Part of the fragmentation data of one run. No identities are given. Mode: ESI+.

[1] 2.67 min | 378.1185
| m/z (Th) | norm. int. |
| ---: | ---: |
| 219.0652 | 100 |
| 189.0546 | 25 |
| 378.1183 | 11 |
| 121.0286 | 7 |
| 303.0861 | 5 |
| 161.0599 | 4 |

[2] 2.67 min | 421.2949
| m/z (Th) | norm. int. |
| ---: | ---: |
| 403.2845 | 100 |
| 385.2742 | 81 |
| 421.2945 | 41 |
| 367.2650 | 21 |
| 121.1014 | 17 |
| 213.1278 | 16 |
| 231.1382 | 15 |
| 355.2644 | 11 |
| 111.0810 | 6 |
| 147.0811 | 6 |

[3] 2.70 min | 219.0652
| m/z (Th) | norm. int. |
| ---: | ---: |
| 219.0652 | 100 |
| 189.0546 | 31 |
| 121.0287 | 17 |
| 161.0599 | 6 |
| 81.0342 | 4 |
| 149.0234 | 2 |
| 139.0391 | 2 |
| 176.0465 | 1 |
| 133.0648 | 1 |
| 105.0705 | 1 |

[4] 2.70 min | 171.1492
| m/z (Th) | norm. int. |
| ---: | ---: |
| 171.1493 | 100 |
| 89.0715 | 61 |
| 72.0451 | 59 |
| 83.0863 | 18 |
| 55.0551 | 11 |
| 148.0188 | 6 |
| 97.0081 | 5 |
| 126.9555 | 4 |
| 144.9660 | 4 |
| 69.0706 | 4 |

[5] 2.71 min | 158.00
| m/z (Th) | norm. int. |
| ---: | ---: |
| 125.0028 | 100 |
| 97.0081 | 52 |
| 106.9924 | 29 |
| 78.9977 | 15 |
| 139.0183 | 4 |
| 148.0187 | 3 |
| 158.0025 | 2 |

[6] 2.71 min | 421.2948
| m/z (Th) | norm. int. |
| ---: | ---: |
| 403.2851 | 100 |
| 421.2955 | 93 |
| 385.2742 | 78 |
| 367.2649 | 33 |
| 111.0809 | 33 |
| 263.1642 | 32 |
| 121.1016 | 24 |
| 95.0864 | 23 |
| 348.1229 | 20 |
| 219.0653 | 20 |

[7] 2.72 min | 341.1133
| m/z (Th) | norm. int. |
| ---: | ---: |
| 341.1134 | 100 |
| 324.0867 | 20 |
| 296.0919 | 14 |
| 281.0682 | 8 |
| 206.0577 | 7 |
| 219.0650 | 5 |
| 269.0812 | 4 |
| 189.0549 | 3 |
| 177.0546 | 3 |
| 280.0611 | 2 |

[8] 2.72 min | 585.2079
| m/z (Th) | norm. int. |
| ---: | ---: |
| 219.0652 | 100 |
| 585.2084 | 70 |
| 348.1233 | 37 |
| 189.0545 | 29 |
| 130.0654 | 21 |
| 567.1964 | 16 |
| 144.0806 | 10 |
| 121.0286 | 7 |
| 406.1280 | 3 |
| 154.0658 | 3 |

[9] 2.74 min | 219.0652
| m/z (Th) | norm. int. |
| ---: | ---: |
| 219.0653 | 100 |
| 189.0547 | 30 |
| 121.0287 | 16 |
| 161.0598 | 6 |
| 81.0342 | 3 |
| 139.0391 | 2 |
| 149.0235 | 2 |
| 133.0650 | 2 |
| 176.0471 | 1 |
| 204.0412 | 1 |

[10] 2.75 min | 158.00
| m/z (Th) | norm. int. |
| ---: | ---: |
| 125.0027 | 100 |
| 97.0081 | 46 |
| 106.9924 | 27 |
| 78.9977 | 14 |
| 139.0182 | 4 |
| 148.0184 | 3 |
| 158.0027 | 3 |

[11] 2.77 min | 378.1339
| m/z (Th) | norm. int. |
| ---: | ---: |
| 219.0652 | 100 |
| 378.1338 | 91 |
| 360.1229 | 47 |
| 189.0547 | 42 |
| 344.0908 | 8 |
| 121.0287 | 8 |
| 154.0655 | 5 |
| 161.0596 | 4 |
| 139.0389 | 2 |

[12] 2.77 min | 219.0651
| m/z (Th) | norm. int. |
| ---: | ---: |
| 219.0652 | 100 |
| 189.0546 | 30 |
| 121.0286 | 18 |
| 161.0596 | 7 |
| 81.0342 | 3 |
| 139.0390 | 3 |
| 149.0234 | 2 |
| 133.0648 | 2 |
| 176.0467 | 2 |
| 105.0702 | 1 |

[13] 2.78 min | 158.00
| m/z (Th) | norm. int. |
| ---: | ---: |
| 125.0027 | 100 |
| 97.0081 | 49 |
| 106.9924 | 29 |
| 78.9977 | 15 |
| 139.0183 | 4 |
| 148.0185 | 3 |
| 158.0028 | 2 |

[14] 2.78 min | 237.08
| m/z (Th) | norm. int. |
| ---: | ---: |
| 219.0652 | 100 |
| 189.0546 | 24 |
| 213.9226 | 13 |
| 121.0287 | 10 |
| 161.0597 | 5 |
| 55.9352 | 5 |
| 183.9122 | 3 |
| 201.9219 | 3 |
| 203.9389 | 3 |

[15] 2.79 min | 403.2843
| m/z (Th) | norm. int. |
| ---: | ---: |
| 403.2854 | 100 |
| 95.0860 | 21 |
| 385.2750 | 17 |
| 139.1120 | 15 |
| 111.0809 | 8 |
| 121.1015 | 5 |
| 93.0703 | 5 |
| 67.0550 | 5 |
| 81.0705 | 4 |
| 163.1120 | 4 |

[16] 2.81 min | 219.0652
| m/z (Th) | norm. int. |
| ---: | ---: |
| 219.0652 | 100 |
| 189.0546 | 30 |
| 121.0286 | 19 |
| 161.0598 | 7 |
| 81.0341 | 3 |
| 139.0392 | 2 |
| 133.0649 | 2 |
| 149.0234 | 2 |
| 176.0469 | 1 |
| 105.0704 | 1 |

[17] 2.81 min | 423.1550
| m/z (Th) | norm. int. |
| ---: | ---: |
| 219.0652 | 100 |
| 423.1551 | 30 |
| 189.0546 | 28 |
| 144.0808 | 17 |
| 130.0653 | 13 |
| 406.1286 | 11 |
| 121.0287 | 8 |
| 207.0653 | 4 |
| 217.0974 | 4 |
| 161.0598 | 4 |

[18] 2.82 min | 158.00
| m/z (Th) | norm. int. |
| ---: | ---: |
| 125.0028 | 100 |
| 97.0081 | 47 |
| 106.9924 | 28 |
| 78.9977 | 15 |
| 139.0182 | 4 |
| 148.0185 | 3 |
| 158.0032 | 2 |

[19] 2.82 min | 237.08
| m/z (Th) | norm. int. |
| ---: | ---: |
| 219.0653 | 100 |
| 189.0547 | 20 |
| 213.9226 | 17 |
| 121.0288 | 9 |
| 55.9352 | 7 |
| 161.0598 | 5 |
| 203.9386 | 4 |
| 183.9125 | 4 |
| 201.9221 | 4 |
| 231.9338 | 4 |

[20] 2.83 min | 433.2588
| m/z (Th) | norm. int. |
| ---: | ---: |
| 433.2594 | 100 |
| 98.9847 | 24 |
| 415.2474 | 19 |
| 219.0652 | 11 |
| 397.2349 | 4 |
| 369.2416 | 4 |
| 95.0859 | 3 |
| 57.0055 | 3 |
| 360.2652 | 3 |
| 279.8272 | 3 |

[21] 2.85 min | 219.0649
| m/z (Th) | norm. int. |
| ---: | ---: |
| 219.0653 | 100 |
| 189.0547 | 29 |
| 121.0287 | 16 |
| 161.0597 | 6 |
| 81.0342 | 3 |
| 139.0390 | 3 |
| 149.0235 | 2 |
| 133.0649 | 2 |
| 176.0471 | 2 |
| 204.0416 | 1 |

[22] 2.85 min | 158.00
| m/z (Th) | norm. int. |
| ---: | ---: |
| 125.0028 | 100 |
| 97.0082 | 52 |
| 106.9924 | 29 |
| 78.9977 | 15 |
| 139.0182 | 4 |
| 148.0186 | 3 |
| 158.0031 | 3 |

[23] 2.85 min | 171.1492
| m/z (Th) | norm. int. |
| ---: | ---: |
| 171.1493 | 100 |
| 89.0716 | 62 |
| 72.0452 | 52 |
| 83.0863 | 13 |
| 55.0551 | 10 |
| 148.0190 | 7 |
| 126.9556 | 6 |
| 97.0081 | 6 |
| 144.9660 | 5 |
| 53.9399 | 4 |

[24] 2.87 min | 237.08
| m/z (Th) | norm. int. |
| ---: | ---: |
| 219.0653 | 100 |
| 213.9227 | 29 |
| 189.0547 | 24 |
| 55.9353 | 11 |
| 121.0286 | 11 |
| 203.9383 | 8 |
| 201.9235 | 7 |
| 237.0763 | 6 |
| 183.9119 | 6 |
| 231.9335 | 5 |

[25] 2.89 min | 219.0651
| m/z (Th) | norm. int. |
| ---: | ---: |
| 219.0653 | 100 |
| 189.0547 | 31 |
| 121.0287 | 19 |
| 161.0598 | 7 |
| 81.0342 | 4 |
| 139.0390 | 3 |
| 149.0233 | 2 |
| 133.0651 | 2 |
| 176.0470 | 1 |
| 105.0703 | 1 |

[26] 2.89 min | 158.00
| m/z (Th) | norm. int. |
| ---: | ---: |
| 125.0028 | 100 |
| 97.0082 | 48 |
| 106.9924 | 26 |
| 78.9977 | 15 |
| 139.0183 | 4 |
| 148.0185 | 3 |
| 158.0031 | 2 |

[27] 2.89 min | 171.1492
| m/z (Th) | norm. int. |
| ---: | ---: |
| 171.1493 | 100 |
| 89.0716 | 61 |
| 72.0452 | 57 |
| 83.0862 | 15 |
| 55.0552 | 9 |
| 126.9556 | 5 |
| 148.0187 | 5 |
| 97.0081 | 5 |
| 144.9660 | 4 |
| 130.0081 | 4 |

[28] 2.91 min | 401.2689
| m/z (Th) | norm. int. |
| ---: | ---: |
| 401.2690 | 100 |
| 355.2633 | 26 |
| 383.2583 | 22 |
| 159.1171 | 9 |
| 327.2333 | 8 |
| 261.1488 | 6 |
| 365.2480 | 6 |
| 187.1121 | 6 |
| 215.1431 | 5 |
| 145.1012 | 5 |

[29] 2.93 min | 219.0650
| m/z (Th) | norm. int. |
| ---: | ---: |
| 219.0652 | 100 |
| 189.0547 | 31 |
| 121.0287 | 17 |
| 161.0597 | 6 |
| 81.0341 | 4 |
| 139.0391 | 3 |
| 149.0236 | 2 |
| 133.0652 | 2 |
| 176.0466 | 2 |
| 204.0419 | 1 |

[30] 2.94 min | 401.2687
| m/z (Th) | norm. int. |
| ---: | ---: |
| 401.2688 | 100 |
| 355.2633 | 22 |
| 383.2581 | 17 |
| 327.2321 | 7 |
| 187.1119 | 6 |
| 159.1168 | 6 |
| 261.1485 | 5 |
| 365.2468 | 4 |
| 145.1012 | 3 |
| 215.1436 | 3 |

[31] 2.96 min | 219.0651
| m/z (Th) | norm. int. |
| ---: | ---: |
| 219.0653 | 100 |
| 189.0547 | 30 |
| 121.0287 | 17 |
| 161.0597 | 7 |
| 81.0342 | 4 |
| 139.0390 | 3 |
| 149.0234 | 2 |
| 133.0649 | 2 |
| 176.0468 | 1 |
| 204.0417 | 1 |

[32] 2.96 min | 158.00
| m/z (Th) | norm. int. |
| ---: | ---: |
| 125.0028 | 100 |
| 97.0082 | 50 |
| 106.9924 | 29 |
| 78.9977 | 16 |
| 139.0182 | 4 |
| 148.0185 | 3 |
| 158.0029 | 2 |

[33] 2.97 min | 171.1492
| m/z (Th) | norm. int. |
| ---: | ---: |
| 171.1493 | 100 |
| 89.0716 | 58 |
| 72.0452 | 58 |
| 83.0863 | 13 |
| 55.0551 | 11 |
| 148.0186 | 8 |
| 126.9558 | 6 |
| 97.0083 | 5 |
| 144.9662 | 5 |
| 69.0706 | 4 |

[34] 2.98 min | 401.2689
| m/z (Th) | norm. int. |
| ---: | ---: |
| 401.2695 | 100 |
| 383.2589 | 19 |
| 355.2638 | 18 |
| 327.2320 | 9 |
| 159.1169 | 7 |
| 187.1115 | 6 |
| 145.1016 | 5 |
| 121.1017 | 5 |
| 107.0859 | 4 |
| 215.1438 | 4 |

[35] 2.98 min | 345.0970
| m/z (Th) | norm. int. |
| ---: | ---: |
| 219.0655 | 100 |
| 207.0654 | 56 |
| 345.0973 | 51 |
| 189.0547 | 31 |
| 139.0391 | 8 |
| 121.0288 | 8 |
| 161.0600 | 5 |
| 67.0886 | 2 |

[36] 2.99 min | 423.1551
| m/z (Th) | norm. int. |
| ---: | ---: |
| 219.0653 | 100 |
| 189.0547 | 25 |
| 423.1553 | 17 |
| 121.0286 | 9 |
| 144.0809 | 6 |
| 130.0653 | 6 |
| 406.1290 | 5 |
| 161.0599 | 3 |
| 217.0975 | 3 |
| 207.0656 | 2 |

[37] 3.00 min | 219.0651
| m/z (Th) | norm. int. |
| ---: | ---: |
| 219.0653 | 100 |
| 189.0547 | 29 |
| 121.0287 | 16 |
| 161.0598 | 6 |
| 81.0341 | 3 |
| 139.0391 | 2 |
| 149.0233 | 2 |
| 133.0650 | 2 |
| 176.0470 | 1 |
| 105.0705 | 1 |

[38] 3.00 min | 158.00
| m/z (Th) | norm. int. |
| ---: | ---: |
| 125.0028 | 100 |
| 97.0082 | 50 |
| 106.9924 | 27 |
| 78.9977 | 16 |
| 139.0182 | 4 |
| 148.0186 | 3 |
| 158.0027 | 3 |

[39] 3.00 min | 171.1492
| m/z (Th) | norm. int. |
| ---: | ---: |
| 171.1493 | 100 |
| 72.0452 | 63 |
| 89.0716 | 60 |
| 83.0863 | 15 |
| 55.0551 | 12 |
| 148.0184 | 7 |
| 97.0082 | 6 |
| 126.9556 | 5 |
| 144.9660 | 4 |
| 147.9640 | 3 |

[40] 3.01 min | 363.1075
| m/z (Th) | norm. int. |
| ---: | ---: |
| 219.0653 | 100 |
| 345.0970 | 62 |
| 189.0546 | 38 |
| 363.1075 | 22 |
| 207.0652 | 18 |
| 121.0285 | 7 |
| 273.1128 | 5 |
| 301.1070 | 4 |
| 255.1024 | 4 |
| 139.0392 | 3 |

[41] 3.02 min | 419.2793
| m/z (Th) | norm. int. |
| ---: | ---: |
| 419.2794 | 100 |
| 111.0445 | 15 |
| 121.1015 | 14 |
| 279.1591 | 12 |
| 109.0652 | 11 |
| 107.0860 | 7 |
| 401.2679 | 7 |
| 261.1485 | 6 |
| 137.0597 | 6 |
| 237.1483 | 5 |

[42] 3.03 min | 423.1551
| m/z (Th) | norm. int. |
| ---: | ---: |
| 219.0653 | 100 |
| 189.0547 | 24 |
| 423.1557 | 18 |
| 121.0287 | 7 |
| 144.0810 | 6 |
| 406.1275 | 5 |
| 130.0651 | 5 |
| 161.0602 | 4 |
| 217.0974 | 2 |
| 207.0652 | 2 |

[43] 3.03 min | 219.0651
| m/z (Th) | norm. int. |
| ---: | ---: |
| 219.0653 | 100 |
| 189.0547 | 32 |
| 121.0287 | 19 |
| 161.0598 | 7 |
| 81.0342 | 4 |
| 139.0391 | 3 |
| 149.0235 | 2 |
| 133.0648 | 2 |
| 176.0469 | 1 |
| 105.0702 | 1 |

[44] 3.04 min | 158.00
| m/z (Th) | norm. int. |
| ---: | ---: |
| 125.0028 | 100 |
| 97.0082 | 46 |
| 106.9924 | 26 |
| 78.9977 | 14 |
| 139.0184 | 3 |
| 158.0029 | 3 |
| 148.0188 | 3 |

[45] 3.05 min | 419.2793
| m/z (Th) | norm. int. |
| ---: | ---: |
| 419.2795 | 100 |
| 401.2695 | 17 |
| 111.0446 | 11 |
| 121.1016 | 10 |
| 355.2633 | 9 |
| 279.1597 | 7 |
| 109.0649 | 6 |
| 383.2574 | 6 |
| 107.0859 | 5 |
| 215.1429 | 5 |

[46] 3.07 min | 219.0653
| m/z (Th) | norm. int. |
| ---: | ---: |
| 219.0654 | 100 |
| 189.0548 | 29 |
| 121.0287 | 20 |
| 161.0599 | 7 |
| 81.0342 | 4 |
| 149.0234 | 2 |
| 133.0649 | 2 |
| 176.0469 | 2 |
| 139.0391 | 1 |
| 65.0393 | 1 |

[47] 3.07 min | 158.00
| m/z (Th) | norm. int. |
| ---: | ---: |
| 125.0028 | 100 |
| 97.0082 | 47 |
| 106.9924 | 28 |
| 78.9978 | 14 |
| 139.0184 | 4 |
| 148.0185 | 3 |
| 158.0034 | 2 |

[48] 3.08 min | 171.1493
| m/z (Th) | norm. int. |
| ---: | ---: |
| 171.1494 | 100 |
| 72.0452 | 57 |
| 89.0716 | 57 |
| 83.0863 | 15 |
| 55.0551 | 11 |
| 97.0080 | 6 |
| 148.0188 | 5 |
| 144.9662 | 5 |
| 126.9556 | 4 |
| 128.9507 | 3 |

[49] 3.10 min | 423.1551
| m/z (Th) | norm. int. |
| ---: | ---: |
| 219.0653 | 100 |
| 189.0549 | 27 |
| 423.1554 | 12 |
| 121.0289 | 6 |
| 144.0811 | 5 |
| 161.0601 | 5 |
| 406.1291 | 5 |
| 130.0652 | 4 |

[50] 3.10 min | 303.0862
| m/z (Th) | norm. int. |
| ---: | ---: |
| 219.0653 | 100 |
| 189.0547 | 22 |
| 303.0866 | 12 |
| 121.0288 | 6 |
| 161.0597 | 3 |

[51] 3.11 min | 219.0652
| m/z (Th) | norm. int. |
| ---: | ---: |
| 219.0653 | 100 |
| 189.0547 | 30 |
| 121.0287 | 19 |
| 161.0598 | 7 |
| 81.0342 | 4 |
| 149.0235 | 3 |
| 139.0392 | 2 |
| 133.0650 | 2 |
| 105.0704 | 1 |
| 176.0470 | 1 |

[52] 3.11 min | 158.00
| m/z (Th) | norm. int. |
| ---: | ---: |
| 125.0028 | 100 |
| 97.0082 | 49 |
| 106.9924 | 26 |
| 78.9977 | 14 |
| 139.0183 | 4 |
| 148.0187 | 4 |
| 158.0030 | 3 |

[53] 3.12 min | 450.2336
| m/z (Th) | norm. int. |
| ---: | ---: |
| 433.2070 | 100 |
| 155.0703 | 69 |
| 450.2336 | 32 |
| 111.0445 | 21 |
| 83.0498 | 20 |
| 217.1086 | 11 |
| 173.0816 | 9 |
| 55.0551 | 9 |
| 127.0756 | 9 |
| 389.1808 | 8 |

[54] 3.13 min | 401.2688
| m/z (Th) | norm. int. |
| ---: | ---: |
| 401.2690 | 100 |
| 383.2584 | 19 |
| 215.1431 | 15 |
| 233.1537 | 12 |
| 371.2586 | 10 |
| 105.0703 | 9 |
| 145.1015 | 8 |
| 107.0860 | 7 |
| 187.1485 | 6 |
| 121.1016 | 6 |

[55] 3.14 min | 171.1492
| m/z (Th) | norm. int. |
| ---: | ---: |
| 171.1493 | 100 |
| 72.0452 | 56 |
| 89.0716 | 55 |
| 83.0863 | 14 |
| 55.0551 | 10 |
| 148.0189 | 8 |
| 97.0082 | 6 |
| 126.9556 | 5 |
| 69.0706 | 5 |
| 144.9664 | 4 |

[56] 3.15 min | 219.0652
| m/z (Th) | norm. int. |
| ---: | ---: |
| 219.0653 | 100 |
| 189.0548 | 30 |
| 121.0287 | 18 |
| 161.0599 | 7 |
| 81.0342 | 4 |
| 149.0234 | 2 |
| 139.0392 | 2 |
| 133.0651 | 1 |
| 204.0420 | 1 |
| 176.0469 | 1 |

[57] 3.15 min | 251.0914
| m/z (Th) | norm. int. |
| ---: | ---: |
| 219.0653 | 100 |
| 189.0547 | 22 |
| 121.0287 | 11 |
| 161.0596 | 4 |

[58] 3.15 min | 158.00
| m/z (Th) | norm. int. |
| ---: | ---: |
| 125.0028 | 100 |
| 97.0082 | 48 |
| 106.9924 | 30 |
| 78.9977 | 15 |
| 139.0183 | 4 |
| 148.0186 | 3 |
| 158.0031 | 3 |

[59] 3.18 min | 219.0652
| m/z (Th) | norm. int. |
| ---: | ---: |
| 219.0653 | 100 |
| 189.0547 | 31 |
| 121.0287 | 18 |
| 161.0598 | 7 |
| 81.0342 | 4 |
| 149.0234 | 2 |
| 139.0388 | 2 |
| 176.0467 | 1 |
| 133.0649 | 1 |
| 204.0415 | 1 |

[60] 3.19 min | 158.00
| m/z (Th) | norm. int. |
| ---: | ---: |
| 125.0027 | 100 |
| 97.0081 | 47 |
| 106.9924 | 27 |
| 78.9977 | 15 |
| 139.0180 | 4 |
| 148.0185 | 4 |
| 158.0028 | 2 |

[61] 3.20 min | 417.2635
| m/z (Th) | norm. int. |
| ---: | ---: |
| 417.2641 | 100 |
| 399.2540 | 60 |
| 381.2428 | 16 |
| 371.2585 | 7 |
| 107.0860 | 7 |
| 121.1012 | 4 |
| 105.0705 | 4 |
| 171.1169 | 3 |
| 93.0705 | 3 |
| 353.2464 | 3 |

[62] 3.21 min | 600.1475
| m/z (Th) | norm. int. |
| ---: | ---: |
| 241.0472 | 100 |
| 600.1475 | 85 |
| 219.0654 | 15 |
| 189.0551 | 12 |
| 340.0806 | 7 |
| 65.9625 | 5 |
| 382.0902 | 5 |
| 65.9586 | 4 |
| 121.0286 | 3 |

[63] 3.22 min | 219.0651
| m/z (Th) | norm. int. |
| ---: | ---: |
| 219.0653 | 100 |
| 189.0547 | 29 |
| 121.0287 | 19 |
| 161.0598 | 6 |
| 81.0342 | 4 |
| 139.0390 | 2 |
| 149.0233 | 2 |
| 133.0650 | 2 |
| 105.0703 | 1 |
| 176.0469 | 1 |

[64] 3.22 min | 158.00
| m/z (Th) | norm. int. |
| ---: | ---: |
| 125.0028 | 100 |
| 97.0082 | 47 |
| 106.9924 | 28 |
| 78.9977 | 15 |
| 139.0182 | 4 |
| 148.0185 | 4 |
| 158.0026 | 3 |

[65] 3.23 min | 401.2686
| m/z (Th) | norm. int. |
| ---: | ---: |
| 401.2689 | 100 |
| 383.2584 | 28 |
| 111.0808 | 18 |
| 121.1017 | 14 |
| 371.2594 | 10 |
| 107.0863 | 9 |
| 133.1012 | 9 |
| 93.0703 | 8 |
| 105.0704 | 7 |
| 95.0860 | 7 |

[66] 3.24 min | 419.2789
| m/z (Th) | norm. int. |
| ---: | ---: |
| 419.2790 | 100 |
| 401.2688 | 85 |
| 383.2584 | 31 |
| 121.1015 | 31 |
| 107.0860 | 20 |
| 121.0652 | 11 |
| 93.0704 | 11 |
| 119.0859 | 11 |
| 105.0705 | 10 |
| 149.0964 | 9 |

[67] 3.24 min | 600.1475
| m/z (Th) | norm. int. |
| ---: | ---: |
| 241.0472 | 100 |
| 600.1473 | 89 |
| 219.0658 | 18 |
| 340.0797 | 9 |
| 189.0550 | 9 |
| 382.0881 | 3 |
| 201.9977 | 2 |
| 365.4301 | 2 |
| 378.1369 | 2 |
| 332.7731 | 2 |

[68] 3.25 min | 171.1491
| m/z (Th) | norm. int. |
| ---: | ---: |
| 171.1493 | 100 |
| 89.0716 | 67 |
| 72.0452 | 59 |
| 83.0863 | 18 |
| 55.0551 | 12 |
| 148.0189 | 7 |
| 97.0081 | 6 |
| 126.9554 | 5 |
| 144.9660 | 4 |
| 129.9523 | 3 |

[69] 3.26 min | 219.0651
| m/z (Th) | norm. int. |
| ---: | ---: |
| 219.0653 | 100 |
| 189.0546 | 30 |
| 121.0287 | 17 |
| 161.0598 | 7 |
| 81.0341 | 4 |
| 139.0393 | 3 |
| 149.0235 | 2 |
| 133.0651 | 2 |
| 176.0471 | 2 |
| 105.0699 | 1 |

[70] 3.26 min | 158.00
| m/z (Th) | norm. int. |
| ---: | ---: |
| 125.0028 | 100 |
| 97.0081 | 49 |
| 106.9924 | 28 |
| 78.9977 | 14 |
| 102.0918 | 6 |
| 139.0180 | 4 |
| 148.0186 | 3 |
| 158.0028 | 3 |

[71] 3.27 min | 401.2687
| m/z (Th) | norm. int. |
| ---: | ---: |
| 401.2696 | 100 |
| 383.2588 | 27 |
| 371.2583 | 13 |
| 111.0807 | 10 |
| 107.0859 | 10 |
| 121.1017 | 10 |
| 93.0706 | 8 |
| 95.0861 | 7 |
| 145.1015 | 7 |
| 105.0704 | 7 |

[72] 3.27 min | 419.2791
| m/z (Th) | norm. int. |
| ---: | ---: |
| 419.2789 | 100 |
| 401.2690 | 82 |
| 383.2585 | 26 |
| 121.1016 | 22 |
| 107.0860 | 17 |
| 119.0858 | 11 |
| 95.0859 | 9 |
| 105.0703 | 9 |
| 149.0963 | 8 |
| 355.2626 | 8 |

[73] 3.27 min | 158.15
| m/z (Th) | norm. int. |
| ---: | ---: |
| 125.0028 | 100 |
| 97.0081 | 49 |
| 106.9924 | 28 |
| 102.0918 | 17 |
| 78.9977 | 14 |
| 57.0707 | 5 |
| 139.0183 | 4 |
| 148.0187 | 3 |

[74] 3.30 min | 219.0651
| m/z (Th) | norm. int. |
| ---: | ---: |
| 219.0653 | 100 |
| 189.0547 | 30 |
| 121.0287 | 17 |
| 161.0598 | 6 |
| 81.0341 | 3 |
| 139.0392 | 3 |
| 149.0235 | 2 |
| 133.0649 | 1 |
| 176.0468 | 1 |
| 204.0429 | 1 |

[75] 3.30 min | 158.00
| m/z (Th) | norm. int. |
| ---: | ---: |
| 125.0028 | 100 |
| 97.0081 | 50 |
| 102.0918 | 32 |
| 106.9924 | 28 |
| 78.9977 | 16 |
| 57.0707 | 10 |
| 139.0184 | 3 |
| 148.0185 | 3 |
| 158.0031 | 3 |

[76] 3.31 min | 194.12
| m/z (Th) | norm. int. |
| ---: | ---: |
| 194.1176 | 100 |
| 135.0442 | 53 |
| 107.0496 | 13 |
| 58.0660 | 13 |
| 170.9733 | 4 |
| 137.0596 | 2 |
| 149.0600 | 2 |

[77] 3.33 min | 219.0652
| m/z (Th) | norm. int. |
| ---: | ---: |
| 219.0653 | 100 |
| 189.0547 | 31 |
| 121.0287 | 19 |
| 161.0598 | 7 |
| 81.0342 | 4 |
| 149.0234 | 2 |
| 139.0390 | 2 |
| 176.0471 | 2 |
| 133.0646 | 1 |
| 105.0705 | 1 |

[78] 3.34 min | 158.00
| m/z (Th) | norm. int. |
| ---: | ---: |
| 125.0028 | 100 |
| 97.0081 | 49 |
| 106.9924 | 28 |
| 78.9977 | 14 |
| 102.0919 | 11 |
| 139.0183 | 5 |
| 57.0708 | 3 |
| 148.0187 | 3 |
| 158.0030 | 3 |

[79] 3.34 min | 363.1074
| m/z (Th) | norm. int. |
| ---: | ---: |
| 219.0654 | 100 |
| 189.0541 | 23 |
| 65.8628 | 14 |
| 121.0285 | 10 |
| 65.8590 | 9 |
| 97.4293 | 3 |
| 88.1593 | 3 |
| 268.5445 | 3 |
| 251.3394 | 2 |
| 162.4807 | 2 |

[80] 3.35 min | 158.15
| m/z (Th) | norm. int. |
| ---: | ---: |
| 125.0028 | 100 |
| 97.0082 | 51 |
| 106.9925 | 28 |
| 78.9978 | 16 |
| 102.0918 | 11 |
| 148.0185 | 4 |
| 139.0186 | 4 |
| 57.0708 | 4 |

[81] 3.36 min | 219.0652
| m/z (Th) | norm. int. |
| ---: | ---: |
| 219.0654 | 100 |
| 189.0548 | 26 |
| 121.0287 | 15 |
| 161.0598 | 5 |
| 81.0342 | 3 |
| 149.0235 | 2 |
| 139.0391 | 2 |
| 133.0647 | 1 |
| 105.0703 | 1 |
| 204.0414 | 1 |

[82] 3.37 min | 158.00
| m/z (Th) | norm. int. |
| ---: | ---: |
| 125.0029 | 100 |
| 97.0082 | 48 |
| 106.9925 | 28 |
| 78.9978 | 15 |
| 102.0919 | 8 |
| 148.0187 | 4 |
| 158.0031 | 3 |
| 139.0183 | 3 |
| 57.0708 | 2 |

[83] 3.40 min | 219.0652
| m/z (Th) | norm. int. |
| ---: | ---: |
| 219.0654 | 100 |
| 189.0547 | 29 |
| 121.0288 | 17 |
| 161.0599 | 6 |
| 81.0342 | 4 |
| 139.0391 | 3 |
| 149.0235 | 2 |
| 133.0650 | 2 |
| 176.0471 | 2 |
| 105.0706 | 1 |

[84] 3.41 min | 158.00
| m/z (Th) | norm. int. |
| ---: | ---: |
| 125.0029 | 100 |
| 97.0082 | 49 |
| 106.9925 | 27 |
| 78.9978 | 14 |
| 102.0918 | 5 |
| 139.0184 | 4 |
| 148.0185 | 3 |
| 158.0031 | 3 |

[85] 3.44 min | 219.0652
| m/z (Th) | norm. int. |
| ---: | ---: |
| 219.0654 | 100 |
| 189.0547 | 31 |
| 121.0287 | 17 |
| 161.0598 | 6 |
| 81.0342 | 4 |
| 139.0391 | 3 |
| 149.0237 | 2 |
| 133.0650 | 2 |
| 176.0468 | 2 |
| 105.0703 | 1 |

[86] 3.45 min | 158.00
| m/z (Th) | norm. int. |
| ---: | ---: |
| 125.0028 | 100 |
| 97.0082 | 46 |
| 106.9924 | 28 |
| 78.9977 | 14 |
| 102.0919 | 4 |
| 139.0184 | 4 |
| 148.0186 | 3 |
| 158.0030 | 2 |

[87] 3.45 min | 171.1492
| m/z (Th) | norm. int. |
| ---: | ---: |
| 171.1494 | 100 |
| 89.0716 | 69 |
| 72.0452 | 63 |
| 83.0863 | 14 |
| 55.0551 | 10 |
| 148.0186 | 7 |
| 69.0706 | 6 |
| 97.0084 | 5 |
| 144.9663 | 5 |
| 126.9559 | 5 |

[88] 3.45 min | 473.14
| m/z (Th) | norm. int. |
| ---: | ---: |
| 473.1446 | 100 |
| 149.0236 | 75 |
| 385.0922 | 25 |
| 193.0498 | 25 |
| 429.1184 | 24 |
| 121.0287 | 8 |
| 359.0776 | 8 |
| 341.0646 | 7 |
| 65.0394 | 5 |
| 175.0392 | 3 |

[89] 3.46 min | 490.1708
| m/z (Th) | norm. int. |
| ---: | ---: |
| 473.1450 | 100 |
| 149.0235 | 42 |
| 429.1192 | 21 |
| 193.0497 | 19 |
| 385.0925 | 13 |
| 121.0288 | 3 |
| 341.0659 | 3 |
| 52.9895 | 2 |
| 102.9815 | 2 |

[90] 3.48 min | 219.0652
| m/z (Th) | norm. int. |
| ---: | ---: |
| 219.0653 | 100 |
| 189.0547 | 29 |
| 121.0287 | 17 |
| 161.0598 | 7 |
| 81.0342 | 4 |
| 139.0390 | 3 |
| 149.0232 | 2 |
| 133.0646 | 2 |
| 204.0421 | 2 |
| 176.0468 | 1 |

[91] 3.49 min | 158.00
| m/z (Th) | norm. int. |
| ---: | ---: |
| 125.0028 | 100 |
| 97.0082 | 48 |
| 106.9924 | 27 |
| 78.9977 | 14 |
| 139.0182 | 3 |
| 102.0918 | 3 |
| 148.0186 | 3 |
| 158.0030 | 2 |

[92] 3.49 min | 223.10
| m/z (Th) | norm. int. |
| ---: | ---: |
| 149.0235 | 100 |
| 177.0547 | 32 |
| 209.0115 | 11 |
| 207.0321 | 5 |
| 121.0287 | 4 |
| 91.0581 | 4 |
| 73.0476 | 4 |

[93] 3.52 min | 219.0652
| m/z (Th) | norm. int. |
| ---: | ---: |
| 219.0653 | 100 |
| 189.0548 | 30 |
| 121.0287 | 16 |
| 161.0598 | 7 |
| 81.0342 | 3 |
| 139.0391 | 3 |
| 149.0236 | 2 |
| 133.0650 | 2 |
| 176.0470 | 2 |
| 105.0702 | 1 |

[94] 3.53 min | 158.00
| m/z (Th) | norm. int. |
| ---: | ---: |
| 125.0028 | 100 |
| 97.0081 | 49 |
| 106.9924 | 26 |
| 78.9977 | 14 |
| 139.0183 | 4 |
| 148.0184 | 3 |
| 102.0920 | 3 |
| 158.0027 | 3 |

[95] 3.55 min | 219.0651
| m/z (Th) | norm. int. |
| ---: | ---: |
| 219.0653 | 100 |
| 189.0547 | 31 |
| 121.0287 | 18 |
| 161.0600 | 7 |
| 81.0342 | 4 |
| 139.0390 | 4 |
| 149.0235 | 2 |
| 133.0651 | 2 |
| 176.0472 | 1 |
| 204.0418 | 1 |

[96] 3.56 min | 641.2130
| m/z (Th) | norm. int. |
| ---: | ---: |
| 219.0652 | 100 |
| 641.2125 | 52 |
| 189.0546 | 41 |
| 121.0285 | 14 |
| 161.0598 | 6 |

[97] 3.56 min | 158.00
| m/z (Th) | norm. int. |
| ---: | ---: |
| 125.0028 | 100 |
| 97.0082 | 52 |
| 106.9924 | 28 |
| 78.9977 | 15 |
| 139.0183 | 5 |
| 148.0187 | 3 |
| 102.0920 | 3 |
| 158.0029 | 2 |

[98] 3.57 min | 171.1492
| m/z (Th) | norm. int. |
| ---: | ---: |
| 171.1493 | 100 |
| 72.0452 | 61 |
| 89.0716 | 59 |
| 83.0863 | 16 |
| 55.0551 | 12 |
| 148.0187 | 8 |
| 97.0082 | 7 |
| 69.0708 | 5 |
| 147.9633 | 4 |
| 130.0084 | 4 |

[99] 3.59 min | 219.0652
| m/z (Th) | norm. int. |
| ---: | ---: |
| 219.0653 | 100 |
| 189.0547 | 29 |
| 121.0287 | 19 |
| 161.0598 | 7 |
| 81.0342 | 4 |
| 139.0392 | 3 |
| 149.0235 | 2 |
| 133.0649 | 2 |
| 105.0704 | 2 |
| 204.0419 | 1 |

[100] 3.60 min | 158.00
| m/z (Th) | norm. int. |
| ---: | ---: |
| 125.0028 | 100 |
| 97.0082 | 48 |
| 106.9924 | 27 |
| 78.9977 | 15 |
| 139.0184 | 4 |
| 148.0186 | 3 |
| 102.0919 | 3 |
| 158.0031 | 2 |

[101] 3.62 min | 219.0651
| m/z (Th) | norm. int. |
| ---: | ---: |
| 219.0653 | 100 |
| 189.0547 | 31 |
| 121.0287 | 17 |
| 161.0599 | 7 |
| 81.0342 | 3 |
| 139.0390 | 3 |
| 149.0235 | 2 |
| 65.9565 | 2 |
| 133.0650 | 2 |
| 176.0467 | 2 |

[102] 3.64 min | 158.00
| m/z (Th) | norm. int. |
| ---: | ---: |
| 125.0028 | 100 |
| 97.0081 | 49 |
| 106.9924 | 29 |
| 78.9977 | 15 |
| 139.0181 | 4 |
| 148.0187 | 4 |
| 102.0920 | 2 |
| 158.0026 | 2 |

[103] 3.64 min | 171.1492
| m/z (Th) | norm. int. |
| ---: | ---: |
| 171.1493 | 100 |
| 89.0716 | 60 |
| 72.0452 | 58 |
| 83.0862 | 14 |
| 55.0551 | 11 |
| 148.0184 | 7 |
| 97.0082 | 6 |
| 126.9557 | 4 |
| 69.0706 | 4 |
| 129.9524 | 3 |

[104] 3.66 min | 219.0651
| m/z (Th) | norm. int. |
| ---: | ---: |
| 219.0653 | 100 |
| 189.0547 | 29 |
| 121.0287 | 18 |
| 161.0598 | 6 |
| 81.0342 | 3 |
| 139.0391 | 3 |
| 133.0650 | 2 |
| 149.0238 | 2 |
| 176.0470 | 1 |
| 105.0704 | 1 |

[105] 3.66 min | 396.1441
| m/z (Th) | norm. int. |
| ---: | ---: |
| 219.0653 | 100 |
| 189.0547 | 29 |
| 65.9554 | 12 |
| 121.0284 | 7 |
| 161.0601 | 5 |

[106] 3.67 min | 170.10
| m/z (Th) | norm. int. |
| ---: | ---: |
| 170.0965 | 100 |
| 128.9510 | 71 |
| 146.9614 | 65 |
| 93.0579 | 22 |
| 55.9353 | 15 |
| 92.0501 | 14 |
| 88.9690 | 10 |
| 146.9814 | 6 |
| 114.9721 | 4 |
| 70.9585 | 3 |

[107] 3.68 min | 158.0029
| m/z (Th) | norm. int. |
| ---: | ---: |
| 125.0028 | 100 |
| 97.0082 | 49 |
| 106.9924 | 30 |
| 78.9977 | 16 |
| 139.0183 | 4 |
| 148.0186 | 3 |
| 102.0918 | 3 |
| 158.0035 | 3 |

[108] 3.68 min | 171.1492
| m/z (Th) | norm. int. |
| ---: | ---: |
| 171.1494 | 100 |
| 89.0716 | 65 |
| 72.0452 | 60 |
| 83.0863 | 16 |
| 55.0551 | 10 |
| 97.0083 | 7 |
| 148.0185 | 7 |
| 126.9557 | 4 |
| 144.9659 | 4 |
| 130.0079 | 3 |

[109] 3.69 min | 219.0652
| m/z (Th) | norm. int. |
| ---: | ---: |
| 219.0652 | 100 |
| 189.0546 | 28 |
| 121.0287 | 17 |
| 161.0598 | 7 |
| 81.0342 | 4 |
| 139.0390 | 3 |
| 149.0234 | 2 |
| 67.0177 | 1 |
| 105.0702 | 1 |
| 133.0649 | 1 |

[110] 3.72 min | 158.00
| m/z (Th) | norm. int. |
| ---: | ---: |
| 125.0028 | 100 |
| 97.0082 | 52 |
| 106.9924 | 29 |
| 78.9978 | 16 |
| 148.0188 | 4 |
| 139.0184 | 4 |
| 102.0919 | 3 |
| 158.0029 | 3 |

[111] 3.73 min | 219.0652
| m/z (Th) | norm. int. |
| ---: | ---: |
| 219.0654 | 100 |
| 189.0548 | 29 |
| 121.0287 | 18 |
| 161.0600 | 6 |
| 81.0343 | 3 |
| 139.0390 | 3 |
| 133.0649 | 2 |
| 105.0704 | 2 |
| 149.0233 | 2 |
| 53.0393 | 1 |

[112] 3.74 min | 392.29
| m/z (Th) | norm. int. |
| ---: | ---: |
| 149.0236 | 100 |
| 150.0269 | 52 |
| 167.0342 | 20 |
| 71.0863 | 20 |
| 57.0707 | 14 |
| 168.0375 | 10 |
| 72.0895 | 6 |
| 121.0287 | 5 |
| 67.0199 | 4 |
| 58.0742 | 3 |

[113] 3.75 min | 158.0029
| m/z (Th) | norm. int. |
| ---: | ---: |
| 125.0028 | 100 |
| 97.0082 | 51 |
| 106.9924 | 29 |
| 78.9978 | 16 |
| 139.0182 | 5 |
| 148.0186 | 3 |
| 102.0921 | 3 |
| 158.0028 | 3 |

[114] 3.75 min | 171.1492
| m/z (Th) | norm. int. |
| ---: | ---: |
| 171.1494 | 100 |
| 89.0716 | 68 |
| 72.0452 | 60 |
| 83.0862 | 16 |
| 55.0551 | 10 |
| 148.0185 | 6 |
| 97.0083 | 5 |
| 130.0083 | 4 |
| 69.0707 | 4 |
| 144.9661 | 4 |

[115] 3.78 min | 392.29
| m/z (Th) | norm. int. |
| ---: | ---: |
| 149.0234 | 100 |
| 150.0268 | 48 |
| 71.0863 | 20 |
| 167.0342 | 18 |
| 57.0708 | 10 |
| 168.0377 | 8 |
| 121.0286 | 3 |
| 113.1330 | 2 |
| 280.1631 | 2 |

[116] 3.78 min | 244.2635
| m/z (Th) | norm. int. |
| ---: | ---: |
| 244.2637 | 100 |
| 57.0708 | 17 |
| 62.0609 | 17 |
| 71.0864 | 9 |
| 85.1018 | 4 |
| 67.0166 | 2 |
| 67.0196 | 1 |
| 126.9486 | 1 |

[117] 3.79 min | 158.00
| m/z (Th) | norm. int. |
| ---: | ---: |
| 125.0028 | 100 |
| 97.0082 | 51 |
| 106.9924 | 27 |
| 78.9977 | 16 |
| 139.0183 | 4 |
| 148.0186 | 4 |
| 102.0919 | 3 |
| 158.0029 | 2 |

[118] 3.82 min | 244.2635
| m/z (Th) | norm. int. |
| ---: | ---: |
| 244.2636 | 100 |
| 62.0609 | 17 |
| 57.0708 | 12 |
| 71.0864 | 9 |
| 85.1019 | 4 |
| 148.9769 | 1 |
| 233.8991 | 1 |
| 102.0304 | 1 |
| 66.9684 | 1 |

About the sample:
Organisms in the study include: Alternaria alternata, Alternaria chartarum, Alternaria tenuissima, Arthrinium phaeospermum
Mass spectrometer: Q Exactive Plus
Preparation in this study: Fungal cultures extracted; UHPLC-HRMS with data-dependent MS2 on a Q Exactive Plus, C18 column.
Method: UHPLC-HRMS ddMS2 C18 Q Exactive Plus
Study: environmental fungi dataset 01
Keywords: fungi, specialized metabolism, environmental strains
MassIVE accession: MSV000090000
